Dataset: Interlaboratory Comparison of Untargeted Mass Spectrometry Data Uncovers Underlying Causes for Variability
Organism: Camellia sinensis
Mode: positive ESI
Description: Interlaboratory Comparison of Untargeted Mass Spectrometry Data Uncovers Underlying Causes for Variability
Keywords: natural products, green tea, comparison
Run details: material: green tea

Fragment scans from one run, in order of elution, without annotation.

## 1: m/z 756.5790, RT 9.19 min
184.0740:100 185.0780:5

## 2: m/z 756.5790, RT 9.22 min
184.0740:100 185.0770:6

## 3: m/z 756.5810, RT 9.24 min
184.0739:100 185.0773:7

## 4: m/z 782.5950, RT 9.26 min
184.0741:100 185.0768:6

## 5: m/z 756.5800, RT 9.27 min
184.0740:100 185.0780:5

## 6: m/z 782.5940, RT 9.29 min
184.0739:100 185.0773:5

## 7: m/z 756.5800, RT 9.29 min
184.0741:100 185.0768:6

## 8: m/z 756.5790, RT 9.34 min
184.0740:100 185.0769:6

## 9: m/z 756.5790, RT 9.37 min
184.0743:100 185.0770:6

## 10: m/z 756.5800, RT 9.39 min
184.0738:100 185.0766:6

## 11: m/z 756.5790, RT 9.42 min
184.0739:100 185.0767:6

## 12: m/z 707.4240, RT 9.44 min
707.3978:100 707.4859:5 707.1693:2 706.5068:1

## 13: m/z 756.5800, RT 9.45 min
184.0741:100 185.0774:7

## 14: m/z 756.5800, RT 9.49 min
184.0738:100 185.0762:6

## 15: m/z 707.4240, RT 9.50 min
292.2928:100

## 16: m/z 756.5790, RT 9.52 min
184.0739:100 185.0764:6

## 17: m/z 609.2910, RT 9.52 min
355.0690:100 356.0716:32 281.0521:23 221.0825:19 357.0676:16 591.2619:15 549.2427:9 592.2617:8 532.2421:6 133.0869:5 89.0587:5 415.0278:5 147.0656:5 548.2414:5

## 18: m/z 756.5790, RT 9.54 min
184.0739:100 185.0771:5

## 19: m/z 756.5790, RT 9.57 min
184.0738:100 185.0765:7

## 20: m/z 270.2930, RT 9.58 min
158.1548:100 71.0857:14 159.1574:9

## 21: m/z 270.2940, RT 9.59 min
158.1541:100 71.0854:14 159.1579:11 57.0703:4

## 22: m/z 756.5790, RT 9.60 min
184.0740:100 185.0763:6

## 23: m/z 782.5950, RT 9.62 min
184.0739:100 185.0778:6

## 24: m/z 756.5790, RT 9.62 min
184.0742:100 185.0774:6

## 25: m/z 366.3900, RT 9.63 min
284.2952:100 285.2979:20 326.9684:4

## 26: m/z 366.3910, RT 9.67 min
284.2952:100 285.2983:25 326.9671:8

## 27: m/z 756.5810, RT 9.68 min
184.0741:100 185.0768:7

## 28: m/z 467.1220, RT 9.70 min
385.1784:100 429.2602:26 427.2467:19 317.2092:17 386.1785:16 425.3243:15

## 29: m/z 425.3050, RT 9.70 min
385.1781:100 137.0601:27 386.1807:22 345.2079:21 275.2018:17 315.1200:15 301.1438:12 341.0198:9 135.1179:8 365.1933:8 257.1907:7 195.1408:6

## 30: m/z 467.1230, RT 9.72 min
385.1785:100 386.1789:17 429.2985:12

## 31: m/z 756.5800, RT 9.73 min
184.0739:100 185.0777:6

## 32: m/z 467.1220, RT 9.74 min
385.1787:100 386.1831:21

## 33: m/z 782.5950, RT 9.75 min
184.0741:100 185.0771:7

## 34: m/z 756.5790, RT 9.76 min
184.0740:100 185.0777:6

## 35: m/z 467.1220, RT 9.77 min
385.1781:100 386.1774:21

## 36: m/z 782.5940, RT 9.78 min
184.0738:100 185.0764:7

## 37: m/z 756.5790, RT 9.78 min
184.0739:100 185.0765:6

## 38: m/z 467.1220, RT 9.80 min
385.1768:100 386.1807:20

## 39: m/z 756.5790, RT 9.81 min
184.0741:100 185.0770:6

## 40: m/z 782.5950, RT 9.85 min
184.0741:100 185.0772:6

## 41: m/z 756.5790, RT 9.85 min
184.0739:100 185.0762:6

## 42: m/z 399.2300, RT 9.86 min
156.1384:100 199.0722:84 243.0712:47 357.1486:42 299.1585:35 283.2639:29 300.1416:29 57.0694:27 358.1506:27 311.2934:24 100.0766:22

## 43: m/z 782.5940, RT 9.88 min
184.0740:100 185.0773:6

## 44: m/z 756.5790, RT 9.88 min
184.0739:100 185.0772:7

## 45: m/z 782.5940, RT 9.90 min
184.0739:100 185.0771:6

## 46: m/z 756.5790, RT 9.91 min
184.0738:100 185.0772:6

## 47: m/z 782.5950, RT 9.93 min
184.0739:100 185.0769:6

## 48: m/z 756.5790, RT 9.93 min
184.0739:100 185.0768:7

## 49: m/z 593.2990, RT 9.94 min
355.0695:100 327.3393:41 341.2089:37 309.3315:33 357.1470:32 356.0680:30 357.2040:29 553.4297:25 357.0652:22 533.2500:21 281.0506:21 561.3488:19 310.3060:18 359.2178:17

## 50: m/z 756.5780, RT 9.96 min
184.0739:100 185.0762:7

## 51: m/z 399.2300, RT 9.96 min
199.0743:100 357.1476:78 283.2625:50 299.1614:47 156.1379:38 83.0863:34 101.0973:32 311.2950:30 358.1482:30 180.9050:20 282.8511:20 57.0707:19 109.1001:19 164.9304:16

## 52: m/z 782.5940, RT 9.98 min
184.0738:100 185.0767:6

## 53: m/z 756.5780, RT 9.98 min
184.0740:100 185.0764:6

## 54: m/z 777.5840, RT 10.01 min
719.4615:100 184.0748:74 595.4716:45 720.4672:42 721.4766:18 596.4722:17 597.4818:11 146.9842:10 601.5682:5 86.1009:5 185.0783:5 385.1772:4

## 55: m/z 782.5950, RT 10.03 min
184.0741:100 185.0761:6

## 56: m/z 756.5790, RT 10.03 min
184.0742:100 185.0766:6

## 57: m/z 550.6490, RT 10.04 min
313.1801:100 371.1614:74 133.0852:74 509.5478:73 509.3290:57 509.3031:56 511.3399:53 508.5489:49 357.1503:41

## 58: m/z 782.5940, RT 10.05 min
184.0738:100 185.0771:6

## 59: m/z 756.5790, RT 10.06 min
184.0738:100 185.0777:6

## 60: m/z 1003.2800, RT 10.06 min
281.0535:100 373.0958:87 355.0710:87 371.1093:85 372.1013:84 357.0681:75 429.0919:63 371.0848:58 374.0976:48 447.1306:46 430.0921:43 356.0719:42 1001.5569:41 448.1188:39

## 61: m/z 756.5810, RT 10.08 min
184.0742:100 185.0772:6

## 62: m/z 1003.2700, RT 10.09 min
429.0905:100 373.0988:96 371.1010:87 355.0727:80 430.0890:57 908.5353:50 357.0643:49 1001.5353:48 705.4877:46 299.0746:45 356.0714:42 372.0993:40

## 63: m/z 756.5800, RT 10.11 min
184.0741:100 185.0765:6

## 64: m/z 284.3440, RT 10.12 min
102.0929:100 88.0764:69 164.9329:56 240.2337:48 268.9808:45 85.1025:42 116.1055:40

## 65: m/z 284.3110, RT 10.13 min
88.0759:100 102.0916:74

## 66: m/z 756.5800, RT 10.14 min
184.0740:100 185.0766:7

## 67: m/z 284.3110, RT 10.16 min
88.0759:100 102.0937:83 268.9811:76 240.2333:54 164.9313:46 142.9511:37 116.1070:34

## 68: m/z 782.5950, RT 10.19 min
184.0741:100 185.0770:6

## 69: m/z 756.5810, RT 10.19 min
184.0740:100 185.0768:6

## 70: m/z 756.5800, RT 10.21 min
184.0742:100 185.0769:6

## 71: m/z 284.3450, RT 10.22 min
268.9790:100 240.2330:71 164.9264:49 88.0750:49

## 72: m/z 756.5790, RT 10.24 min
184.0741:100 185.0772:6

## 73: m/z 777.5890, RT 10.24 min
719.4576:100 184.0741:62 720.4670:29 595.4567:22 595.4869:15 596.4717:13 146.9819:11 721.4716:10 583.1428:9 721.4972:9 273.1440:8 597.4849:7 735.3708:7 573.4917:7

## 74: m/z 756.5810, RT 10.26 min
184.0742:100 185.0770:6

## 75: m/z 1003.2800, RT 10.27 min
373.0965:100 429.0916:77 371.1037:74 230.1364:64 355.0679:61 430.0866:57 374.0989:49 372.0941:46 432.0830:42 356.0739:41 448.1156:39 882.6450:36 357.0671:35 867.6664:34

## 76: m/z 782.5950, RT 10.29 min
184.0744:100 185.0772:7

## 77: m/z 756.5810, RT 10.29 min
184.0742:100 185.0769:5

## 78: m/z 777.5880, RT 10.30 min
719.4614:100 184.0744:60 595.4665:39 720.4671:36 721.4705:20 596.4684:13 597.4806:7 261.9450:7

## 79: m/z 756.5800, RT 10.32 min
184.0742:100 185.0772:6

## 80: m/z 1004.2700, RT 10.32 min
588.3462:100 355.0721:87 837.6170:80 569.3043:79 372.1066:78 429.0896:77

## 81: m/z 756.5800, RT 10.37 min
184.0740:100 185.0772:7

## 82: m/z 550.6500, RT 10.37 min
313.1819:100 314.1852:10 89.0595:10 133.0878:8 509.5504:7 508.5477:6 511.4881:6 357.1483:5 371.1658:4

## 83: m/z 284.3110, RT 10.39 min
268.9772:100 200.0079:90

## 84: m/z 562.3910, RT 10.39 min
403.9674:100

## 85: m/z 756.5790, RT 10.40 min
184.0737:100 185.0770:6

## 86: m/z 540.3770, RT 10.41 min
318.6944:100

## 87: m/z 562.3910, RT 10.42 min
153.0401:100 520.4334:94 518.8429:65 481.3954:63 385.1787:63 299.3029:62 521.4212:61 218.7469:57 282.2825:47

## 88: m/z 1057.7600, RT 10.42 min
1057.7196:100 1057.8326:1

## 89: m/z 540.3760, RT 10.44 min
365.1742:100 133.0868:96 197.8822:83

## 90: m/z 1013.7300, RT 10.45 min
1013.6933:100 1013.7957:2 1013.5684:1

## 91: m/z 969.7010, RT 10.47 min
969.6675:100 969.7622:2 969.5793:1
